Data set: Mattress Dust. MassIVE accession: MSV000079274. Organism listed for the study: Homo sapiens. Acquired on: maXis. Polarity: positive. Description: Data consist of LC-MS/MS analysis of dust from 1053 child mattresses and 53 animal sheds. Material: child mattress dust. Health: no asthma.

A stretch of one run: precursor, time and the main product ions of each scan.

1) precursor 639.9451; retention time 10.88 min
[122.066, 26];[133.084, 54];[134.091, 23];[144.076, 54];[166.089, 30];[177.112, 100];[188.104, 47];[210.115, 28];[221.137, 31];[333.185, 51]

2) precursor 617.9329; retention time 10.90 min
[133.085, 71];[144.076, 100];[166.090, 68];[177.112, 89];[188.103, 45];[221.137, 37];[333.192, 56];[377.218, 68];[421.243, 46];[615.440, 70]

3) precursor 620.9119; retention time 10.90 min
[133.086, 7];[144.077, 5];[166.089, 10];[177.113, 5];[188.105, 3];[221.142, 4];[377.218, 3];[499.360, 3];[613.335, 4];[620.912, 100]

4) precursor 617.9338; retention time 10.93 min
[102.066, 69];[131.073, 50];[133.084, 90];[144.076, 48];[166.089, 68];[177.110, 100];[221.140, 48];[377.218, 62];[421.234, 74];[615.447, 54]

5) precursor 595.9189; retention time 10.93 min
[133.085, 100];[144.079, 40];[166.088, 40];[177.112, 53];[221.139, 24];[333.189, 29];[341.343, 24];[377.208, 42];[457.315, 26]

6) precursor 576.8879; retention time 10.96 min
[144.077, 8];[166.090, 10];[576.885, 100]

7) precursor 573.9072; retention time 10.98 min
[133.085, 100];[166.088, 37];[177.112, 75];[188.102, 31];[210.113, 32];[333.188, 31];[377.214, 48];[421.237, 35];[569.318, 42];[571.415, 34]

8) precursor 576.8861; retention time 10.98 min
[133.085, 10];[144.074, 8];[166.088, 9];[221.141, 7];[421.243, 9];[576.887, 100]

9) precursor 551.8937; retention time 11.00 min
[133.086, 96];[144.076, 74];[166.092, 62];[177.113, 100];[178.115, 33];[188.100, 48];[333.185, 34];[377.214, 79];[421.240, 37];[525.287, 32]

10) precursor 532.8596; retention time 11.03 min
[133.086, 13];[166.089, 15];[177.111, 10];[532.859, 100]

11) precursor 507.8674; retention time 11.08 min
[133.086, 100];[144.074, 85];[177.113, 79];[221.134, 61];[333.181, 85];[377.215, 79];[481.259, 49]

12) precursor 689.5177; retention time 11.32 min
[689.518, 100]

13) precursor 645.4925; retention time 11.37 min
[645.492, 100]

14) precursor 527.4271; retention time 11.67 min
[525.429, 6];[527.427, 100]
